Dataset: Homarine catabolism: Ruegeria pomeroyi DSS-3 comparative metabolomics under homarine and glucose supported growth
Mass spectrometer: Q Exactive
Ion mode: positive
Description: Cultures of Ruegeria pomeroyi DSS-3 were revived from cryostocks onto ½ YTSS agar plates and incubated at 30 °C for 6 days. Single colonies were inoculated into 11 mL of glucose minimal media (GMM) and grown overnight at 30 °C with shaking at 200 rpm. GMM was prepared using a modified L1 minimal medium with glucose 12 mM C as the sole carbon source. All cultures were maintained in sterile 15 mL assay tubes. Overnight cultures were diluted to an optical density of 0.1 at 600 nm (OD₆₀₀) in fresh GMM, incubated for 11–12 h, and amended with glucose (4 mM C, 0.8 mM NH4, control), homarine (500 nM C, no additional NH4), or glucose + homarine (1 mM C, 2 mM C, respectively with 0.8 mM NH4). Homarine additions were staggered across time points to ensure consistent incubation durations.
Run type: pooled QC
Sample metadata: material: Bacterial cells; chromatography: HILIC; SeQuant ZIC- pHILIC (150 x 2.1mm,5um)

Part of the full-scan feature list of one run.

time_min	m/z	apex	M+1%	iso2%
14.37	133.0279	4.8e6	-	-
14.37	248.0219	1.9e6	-	-
14.37	230.9953	5.6e5	-	-
14.37	363.0158	5.2e5	-	-
14.37	593.0041	3.9e5	8	21
14.37	478.0101	3.8e5	5	17
14.37	391.9586	3.3e5	16	24
14.37	465.9263	2.8e5	-	-
14.37	707.9982	2.3e5	24	27
14.37	246.0212	2.2e5	-	-
14.37	221.0079	2.0e5	16	16
14.37	137.9833	1.9e5	-	-
14.37	250.0177	1.8e5	-	-
14.40	292.9422	1.4e5	-	-
14.42	244.0239	1.3e6	13	2
14.42	260.0014	3.7e5	-	-
14.42	317.9913	2.9e5	-	-
14.42	60.0582	2.7e5	-	-
14.42	262.0344	1.6e5	-	-
14.43	72.0815	1.4e5	-	-
14.47	94.0456	3.7e5	-	-
14.48	100.0762	1.4e5	-	-
14.51	118.0655	3.5e5	-	-
14.51	215.0809	2.0e5	-	-
14.63	118.0655	3.2e5	-	-
14.65	224.9792	2.0e5	15	16
14.80	60.0582	2.5e5	-	-
14.94	147.0997	1.4e5	-	-
15.10	61.0408	2.3e5	-	-
15.12	118.0655	3.0e5	-	-
15.15	148.1060	1.6e6	-	-
15.15	136.1122	1.5e5	-	-
15.17	118.0655	3.3e5	-	-
15.23	149.1094	1.8e5	-	-
15.25	165.1326	4.2e5	-	-
15.33	60.0582	2.9e5	-	-
15.56	60.0582	3.1e5	-	-
15.58	118.0655	2.8e5	-	-
15.74	92.0375	3.4e5	-	-
15.79	60.0582	2.8e5	-	-
15.87	101.0714	6.8e5	4	-
15.87	87.0923	5.5e5	-	-
15.87	141.1135	3.0e5	-	-
15.87	73.0768	2.0e5	-	-
15.87	69.0455	2.0e5	-	-
15.87	117.0662	1.8e5	-	-
15.87	103.0871	1.6e5	-	-
15.87	102.0667	1.6e5	-	-
15.87	97.0766	1.5e5	-	-
15.87	87.0559	1.4e5	-	-
16.01	74.0972	1.5e6	-	-
16.10	60.0582	3.2e5	-	-
16.12	118.0655	2.7e5	-	-
16.39	136.1122	1.5e5	-	-
16.42	64.0166	1.8e5	-	-
16.50	60.0582	3.0e5	-	-
16.67	104.1074	2.1e5	-	-
16.72	92.0375	2.5e5	-	-
16.76	60.0582	3.0e5	-	-
16.81	104.0711	3.5e5	-	-
16.81	92.0375	3.1e5	-	-
16.91	104.0711	3.5e5	-	-
16.94	104.1075	5.1e5	-	-
16.97	60.0582	2.8e5	-	-
17.00	92.0375	2.8e5	-	-
17.09	104.0711	3.6e5	-	-
17.17	60.0582	2.8e5	-	-
17.27	118.0655	2.9e5	-	-
17.38	60.0582	2.9e5	-	-
17.54	118.0655	2.8e5	-	-
17.57	60.0582	2.9e5	-	-
17.71	94.0657	9.5e5	7	-
17.85	92.0375	2.9e5	-	-
17.93	60.0582	3.1e5	-	-
17.99	92.0375	2.6e5	-	-
18.13	60.0582	2.9e5	-	-
18.29	60.0582	3.0e5	-	-
18.34	92.0375	2.9e5	-	-
18.40	60.0582	2.9e5	-	-
18.48	60.0582	2.7e5	-	-
19.21	60.0582	3.0e5	-	-
19.60	60.0582	3.0e5	-	-
19.62	92.0375	2.2e5	-	-
19.74	75.0560	1.5e5	-	-
19.93	60.0582	3.1e5	-	-
19.99	118.0655	3.6e5	-	-
20.18	60.0582	2.7e5	-	-
20.48	175.1191	3.1e5	7	-
20.50	75.0560	1.6e5	-	-
20.54	185.1274	1.4e6	-	-
20.59	60.0582	3.2e5	-	-
20.81	92.0375	1.9e5	-	-
20.83	118.0655	3.5e5	-	-
20.92	60.0582	2.9e5	-	-
21.00	75.0560	1.6e5	-	-
21.38	101.0714	1.7e5	8	-
21.38	123.0555	1.6e5	-	-
21.39	255.0976	1.8e5	-	-
21.49	60.0582	3.0e5	-	-
21.69	75.0560	1.6e5	-	-
21.78	60.0582	3.1e5	-	-
21.99	60.0582	2.8e5	-	-
22.66	60.0582	2.8e5	9	-
22.66	101.0714	2.7e5	6	-
22.66	75.0560	2.2e5	-	-
22.66	87.0923	2.1e5	-	-
22.85	60.0582	2.1e5	-	-
22.88	75.0560	1.7e5	-	-
22.97	166.0646	8.5e5	-	-
23.11	122.0066	2.7e5	-	-
23.16	61.0491	2.0e5	-	-
23.17	181.0309	4.4e5	-	-
23.19	164.0670	5.6e6	11	-
23.19	139.0180	1.9e6	-	-
23.19	197.0086	3.8e5	-	-
23.19	199.0416	2.2e5	-	-
23.20	123.0406	5.5e6	-	-
23.20	74.0608	3.6e5	-	-
23.27	124.0439	2.5e5	-	-
23.31	124.0414	7.2e5	-	-
23.34	125.0381	8.2e5	-	-
23.34	122.0066	2.7e5	-	-
23.34	143.0397	2.1e5	-	-
23.34	116.0023	1.9e5	-	-
23.40	166.0463	4.2e5	14	-
23.40	165.0708	2.1e5	-	-
23.54	95.0497	2.0e5	-	-
23.70	98.0718	3.1e5	-	-
23.85	122.0716	2.2e5	-	-
23.90	61.0486	4.2e5	-	-
23.96	94.0456	4.6e5	-	-
24.01	74.0972	7.2e5	-	-
24.15	93.0220	1.8e5	-	-
24.21	139.0979	1.9e5	-	-
24.23	124.0872	3.3e5	-	-
24.23	88.0763	3.3e5	-	-
24.26	82.0144	4.3e5	-	-
24.27	142.0518	3.5e5	-	-
24.29	95.0497	3.7e5	-	-
24.29	100.0874	1.4e5	-	-
24.30	100.0249	1.1e6	-	-
24.32	143.0486	4.0e5	-	-
24.35	97.9919	1.3e6	-	-
24.35	84.0563	1.9e5	-	-
24.37	118.0655	5.9e5	-	-
24.40	95.0497	3.7e5	-	-
24.40	102.0224	1.8e5	-	-
24.40	139.0979	1.7e5	-	-
24.40	101.0256	1.5e5	-	-
24.52	61.0405	1.1e6	-	-
24.55	182.0776	1.7e6	-	-
24.55	111.0921	6.2e5	-	-
24.55	137.0823	2.6e5	11	-
24.55	184.0752	2.2e5	-	-
24.57	141.0510	2.8e6	4	-
24.57	180.0445	1.0e6	-	-
24.57	114.0666	3.6e5	-	-
24.57	200.0882	2.3e5	-	-
24.57	198.0552	1.8e5	-	-
24.57	169.0459	1.4e5	-	-
24.57	184.0569	1.4e5	-	-
24.58	103.0508	2.6e5	-	-
24.58	99.0922	1.5e5	-	-
24.60	74.0972	8.0e5	-	-
24.60	95.0497	5.8e5	-	-
24.60	130.0977	2.9e5	-	-
24.63	159.0616	4.9e5	-	-
24.63	94.0456	4.1e5	-	-
24.63	151.0354	3.2e5	-	-
24.64	118.0353	4.6e5	-	-
24.83	116.0023	4.2e5	-	-
24.84	118.0353	4.3e5	16	21
24.86	95.0497	4.8e5	-	-
24.91	212.0953	8.5e5	-	-
24.97	133.0973	8.9e5	-	-
24.97	104.0904	5.9e5	-	-
